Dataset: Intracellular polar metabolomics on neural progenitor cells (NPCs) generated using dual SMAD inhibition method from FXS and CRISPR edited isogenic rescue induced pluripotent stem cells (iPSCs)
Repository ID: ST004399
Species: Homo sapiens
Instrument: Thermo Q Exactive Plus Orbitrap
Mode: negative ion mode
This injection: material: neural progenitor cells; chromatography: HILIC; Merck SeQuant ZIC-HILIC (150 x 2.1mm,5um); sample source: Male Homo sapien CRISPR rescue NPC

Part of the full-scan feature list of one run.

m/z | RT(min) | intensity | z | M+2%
160.051 | 10.31 | 4.1e5 | - | -
173.046 | 10.31 | 4.0e5 | - | -
144.056 | 10.31 | 3.9e5 | - | -
119.024 | 10.31 | 3.9e5 | - | -
177.077 | 10.31 | 3.7e5 | - | -
164.046 | 10.31 | 3.4e5 | - | -
86.023 | 10.31 | 3.3e5 | - | -
94.003 | 10.31 | 3.3e5 | - | -
152.045 | 10.31 | 3.2e5 | - | -
158.046 | 10.31 | 3.2e5 | - | -
214.073 | 10.31 | 3.2e5 | - | -
146.071 | 10.31 | 3.2e5 | - | -
133.040 | 10.31 | 3.2e5 | - | -
190.073 | 10.31 | 3.1e5 | - | -
123.019 | 10.31 | 3.1e5 | - | -
138.066 | 10.31 | 3.0e5 | - | -
173.082 | 10.31 | 3.0e5 | - | -
116.024 | 10.31 | 2.9e5 | - | -
150.030 | 10.31 | 2.8e5 | - | -
135.055 | 10.31 | 2.8e5 | - | -
201.078 | 10.31 | 2.6e5 | - | -
166.061 | 10.31 | 2.5e5 | - | -
138.030 | 10.31 | 2.5e5 | - | -
108.055 | 10.31 | 2.5e5 | - | -
370.979 | 10.31 | 2.5e5 | - | -
139.050 | 10.31 | 2.5e5 | - | -
200.057 | 10.31 | 2.4e5 | - | -
174.066 | 10.31 | 2.4e5 | - | -
178.061 | 10.31 | 2.4e5 | - | -
160.062 | 10.31 | 2.4e5 | - | -
191.057 | 10.31 | 2.4e5 | - | -
113.034 | 10.31 | 2.4e5 | - | -
114.018 | 10.31 | 2.4e5 | - | -
134.071 | 10.31 | 2.3e5 | - | -
225.089 | 10.31 | 2.1e5 | - | -
188.057 | 10.31 | 2.1e5 | - | -
162.955 | 10.31 | 2.1e5 | - | -
151.050 | 10.31 | 2.1e5 | - | -
205.072 | 10.31 | 2.0e5 | - | -
115.014 | 10.31 | 2.0e5 | - | -
120.019 | 10.31 | 2.0e5 | - | -
200.094 | 10.31 | 2.0e5 | - | -
161.082 | 10.31 | 2.0e5 | - | -
96.055 | 10.31 | 1.9e5 | - | -
176.046 | 10.31 | 1.9e5 | - | -
104.024 | 10.31 | 1.9e5 | - | -
176.082 | 10.31 | 1.8e5 | - | -
164.082 | 10.31 | 1.8e5 | - | -
540.994 | 10.31 | 1.8e5 | - | -
98.035 | 10.31 | 1.7e5 | - | -
155.045 | 10.31 | 1.7e5 | - | -
162.077 | 10.31 | 1.7e5 | - | -
140.045 | 10.31 | 1.7e5 | - | -
151.062 | 10.31 | 1.6e5 | - | -
76.003 | 10.31 | 1.6e5 | - | -
162.030 | 10.31 | 1.6e5 | - | -
172.051 | 10.31 | 1.6e5 | - | -
148.062 | 10.31 | 1.6e5 | - | -
135.066 | 10.31 | 1.6e5 | - | -
230.104 | 10.31 | 1.5e5 | - | -
204.088 | 10.31 | 1.5e5 | - | -
111.055 | 10.31 | 1.5e5 | - | -
203.093 | 10.31 | 1.5e5 | - | -
141.066 | 10.31 | 1.4e5 | - | -
165.077 | 10.31 | 1.4e5 | - | -
189.041 | 10.31 | 1.4e5 | - | -
79.029 | 10.31 | 1.4e5 | - | -
176.057 | 10.31 | 1.4e5 | - | -
199.062 | 10.31 | 1.4e5 | - | -
154.061 | 10.31 | 1.3e5 | - | -
118.003 | 10.31 | 1.3e5 | - | -
158.071 | 10.31 | 1.3e5 | - | -
211.073 | 10.31 | 1.3e5 | - | -
188.093 | 10.31 | 1.3e5 | - | -
203.057 | 10.31 | 1.3e5 | - | -
232.084 | 10.31 | 1.3e5 | - | -
242.105 | 10.31 | 1.2e5 | - | -
156.029 | 10.31 | 1.2e5 | - | -
177.041 | 10.31 | 1.2e5 | - | -
223.073 | 10.31 | 1.1e5 | - | -
137.071 | 10.31 | 1.1e5 | - | -
100.003 | 10.31 | 9.8e4 | - | -
456.093 | 10.31 | 9.5e4 | - | -
220.083 | 10.31 | 9.5e4 | - | -
248.079 | 10.31 | 8.3e4 | - | -
164.951 | 10.31 | 8.0e4 | - | -
615.260 | 10.31 | 4.6e5 | 1 | 7
629.276 | 10.31 | 4.4e5 | 1 | 7
471.066 | 10.31 | 1.2e5 | - | -
421.066 | 10.33 | 3.5e5 | - | -
183.067 | 10.33 | 1.7e5 | - | -
402.011 | 10.33 | 1.6e5 | - | -
174.040 | 10.33 | 1.6e5 | - | -
255.100 | 10.33 | 1.3e5 | - | -
208.976 | 10.33 | 1.2e5 | - | -
186.989 | 10.33 | 1.1e5 | - | -
139.937 | 10.33 | 1.0e5 | - | -
520.994 | 10.33 | 9.1e4 | - | -
154.050 | 10.33 | 8.6e4 | - | -
402.896 | 10.33 | 8.2e4 | - | -
